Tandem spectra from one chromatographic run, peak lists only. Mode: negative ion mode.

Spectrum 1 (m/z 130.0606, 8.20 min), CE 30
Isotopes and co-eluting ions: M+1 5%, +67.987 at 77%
53.7829:21%
54.5017:20%
76.7661:24%
88.0387:100%
88.7250:20%
107.4959:25%

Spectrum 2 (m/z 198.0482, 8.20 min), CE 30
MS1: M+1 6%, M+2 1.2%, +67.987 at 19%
88.0388:100%
130.0606:26%
180.0110:8%

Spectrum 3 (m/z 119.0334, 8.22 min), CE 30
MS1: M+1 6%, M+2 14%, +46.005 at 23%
72.9915:69%
107.8142:69%
119.0331:100%

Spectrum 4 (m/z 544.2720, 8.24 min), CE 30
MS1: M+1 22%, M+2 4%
74.0230:6%
95.0233:2%
115.0859:5%
130.0601:3%
131.0447:7%
144.0758:2%
155.0814:8%
172.1077:10%
186.1230:11%
211.1187:6%
212.1031:3%
229.1297:10%
230.1134:7%
243.1449:14%
268.1399:7%
286.1507:30%
287.1344:15%
300.1653:8%
344.1556:12%
425.2141:3%
500.1618:3%
500.2458:100%
544.2717:78%

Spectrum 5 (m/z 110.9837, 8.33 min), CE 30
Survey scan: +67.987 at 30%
61.7648:4%
78.9574:100%
108.9448:3%

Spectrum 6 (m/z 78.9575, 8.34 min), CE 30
73.1874:1%
78.9575:100%

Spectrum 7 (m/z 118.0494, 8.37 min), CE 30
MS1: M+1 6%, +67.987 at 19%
72.0076:43%
74.0232:100%
118.0496:23%

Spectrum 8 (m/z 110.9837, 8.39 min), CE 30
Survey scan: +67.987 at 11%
62.0947:3%
78.9574:100%
86.8127:3%

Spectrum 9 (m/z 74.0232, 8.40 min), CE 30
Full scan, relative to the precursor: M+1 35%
56.7971:6%
63.4049:5%
65.0830:5%
66.2235:5%
74.0231:100%

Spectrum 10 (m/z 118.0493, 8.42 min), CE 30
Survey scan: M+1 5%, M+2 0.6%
72.0075:37%
74.0231:100%
118.0496:13%

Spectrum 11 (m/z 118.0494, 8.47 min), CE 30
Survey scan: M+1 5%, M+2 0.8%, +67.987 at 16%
72.0076:50%
74.0231:100%
118.0488:9%

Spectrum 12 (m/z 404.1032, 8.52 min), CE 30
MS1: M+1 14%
61.9868:100%
201.0833:2%

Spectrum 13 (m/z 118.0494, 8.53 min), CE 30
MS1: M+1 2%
52.4916:22%
61.6781:17%
74.0231:100%
81.4986:20%

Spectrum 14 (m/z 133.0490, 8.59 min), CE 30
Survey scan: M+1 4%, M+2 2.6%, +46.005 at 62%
71.0122:84%
87.0437:38%
128.8655:18%
133.0493:100%

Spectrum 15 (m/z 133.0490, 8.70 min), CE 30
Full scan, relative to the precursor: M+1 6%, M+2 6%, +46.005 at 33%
71.0121:52%
72.0684:21%
81.9832:20%
87.0436:50%
133.0493:100%

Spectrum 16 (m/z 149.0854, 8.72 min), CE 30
50.0758:16%
59.0123:100%
130.0690:18%
131.0331:26%
146.1662:18%
149.0853:26%

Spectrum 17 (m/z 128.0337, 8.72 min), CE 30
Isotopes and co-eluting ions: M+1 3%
66.6513:7%
103.6913:10%
121.0845:9%
128.0336:100%

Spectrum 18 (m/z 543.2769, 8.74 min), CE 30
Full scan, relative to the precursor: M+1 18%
57.9482:3%
63.9351:4%
139.0865:15%
171.0760:58%
172.1077:22%
201.0869:91%
243.1456:8%
253.2943:4%
437.2502:6%
469.2422:8%
513.2689:22%
543.2775:100%

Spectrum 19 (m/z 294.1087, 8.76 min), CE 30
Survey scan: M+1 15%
70.0282:17%
71.0234:7%
73.0392:11%
81.0297:3%
96.0075:100%
114.0182:52%
162.0549:4%
179.0811:57%
276.0980:28%
294.1091:64%

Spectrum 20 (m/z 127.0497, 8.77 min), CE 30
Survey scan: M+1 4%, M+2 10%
55.8438:21%
97.8487:17%
98.5275:19%
127.0499:100%

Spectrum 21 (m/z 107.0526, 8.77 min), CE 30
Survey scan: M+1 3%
73.0137:38%
75.0295:100%
107.0525:31%

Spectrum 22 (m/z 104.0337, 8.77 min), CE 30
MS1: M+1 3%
72.0076:46%
74.0232:100%
104.0338:30%

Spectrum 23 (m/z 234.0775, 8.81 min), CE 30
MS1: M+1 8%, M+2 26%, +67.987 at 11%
58.8956:2%
74.0233:3%
75.0292:2%
99.9243:2%
101.9226:3%
104.0337:100%
107.0525:99%
115.9186:2%
117.9178:2%
174.0479:9%
189.9402:3%
234.0768:20%

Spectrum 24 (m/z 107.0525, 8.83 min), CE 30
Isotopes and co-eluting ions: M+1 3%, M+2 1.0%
73.0138:49%
75.0294:100%
107.0526:31%

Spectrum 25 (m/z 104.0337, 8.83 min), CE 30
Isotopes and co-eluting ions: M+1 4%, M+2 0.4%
57.3084:2%
72.0076:48%
74.0232:100%
74.1904:2%
84.3130:2%
104.0338:28%

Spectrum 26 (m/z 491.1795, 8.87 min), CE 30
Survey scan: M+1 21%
105.0733:15%
130.0462:8%
131.0525:9%
149.0631:100%

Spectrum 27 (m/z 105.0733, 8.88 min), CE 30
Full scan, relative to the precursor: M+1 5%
83.9104:11%
105.0733:100%

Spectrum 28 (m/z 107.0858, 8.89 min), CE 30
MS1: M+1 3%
59.9101:13%
73.0137:26%
75.0295:74%
107.0862:100%

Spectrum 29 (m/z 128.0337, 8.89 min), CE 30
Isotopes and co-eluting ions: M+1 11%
65.7059:11%
79.0637:11%
93.9936:11%
128.0339:100%

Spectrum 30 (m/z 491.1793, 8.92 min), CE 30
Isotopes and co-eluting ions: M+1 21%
105.0732:14%
130.0466:7%
131.0533:8%
149.0439:13%
149.0631:100%

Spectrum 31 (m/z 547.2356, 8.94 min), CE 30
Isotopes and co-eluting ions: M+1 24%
55.0244:8%
128.1155:8%
159.1188:7%
166.1288:7%
180.0480:8%
191.0541:8%
201.1689:15%
358.1739:11%
375.7025:8%
394.1738:18%
432.2088:13%
438.1635:48%
468.1769:17%
512.2004:9%
529.2266:32%
547.2353:100%

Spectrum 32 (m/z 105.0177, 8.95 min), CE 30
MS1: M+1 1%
64.0353:14%
72.9915:33%
75.0073:36%
105.0178:100%

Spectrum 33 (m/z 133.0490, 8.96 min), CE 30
71.0124:100%
115.0015:27%
133.0491:34%

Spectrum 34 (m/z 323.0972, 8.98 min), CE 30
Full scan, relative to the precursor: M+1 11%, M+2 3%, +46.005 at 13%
59.0124:39%
71.0124:34%
73.0276:6%
87.0072:54%
89.0230:27%
101.0229:9%
139.9135:7%
152.9634:7%
173.0444:9%
323.0976:100%

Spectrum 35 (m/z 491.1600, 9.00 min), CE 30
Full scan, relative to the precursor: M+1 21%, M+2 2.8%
59.0124:4%
105.0736:3%
112.0045:2%
131.0340:10%
131.0530:3%
149.0440:100%
149.0632:26%
169.9784:2%
230.1318:2%
304.2278:3%

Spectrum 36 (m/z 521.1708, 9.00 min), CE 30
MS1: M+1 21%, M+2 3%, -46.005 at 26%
123.1346:3%
161.0437:14%
177.0504:3%
179.0546:100%
191.1359:3%
217.2346:3%
265.0421:3%
371.0860:3%

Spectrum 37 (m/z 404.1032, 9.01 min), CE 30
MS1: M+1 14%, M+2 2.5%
61.9868:100%
161.6702:2%
221.4218:2%
321.5777:2%

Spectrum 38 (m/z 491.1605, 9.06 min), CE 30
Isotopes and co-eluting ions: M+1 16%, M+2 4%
59.0124:4%
131.0335:8%
149.0440:100%
201.9593:4%

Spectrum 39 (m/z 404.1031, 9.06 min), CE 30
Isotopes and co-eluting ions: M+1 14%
61.9868:100%
360.1518:9%

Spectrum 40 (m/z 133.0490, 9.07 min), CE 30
71.0123:100%
115.0018:35%
133.0485:25%

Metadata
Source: Homo sapiens
Instrument: Thermo Q Exactive Plus Orbitrap
Material: jejunum lumen supernatant
Time: time point 10
Method: HILIC, negative mode
Sample: factor: Time point 10
Title: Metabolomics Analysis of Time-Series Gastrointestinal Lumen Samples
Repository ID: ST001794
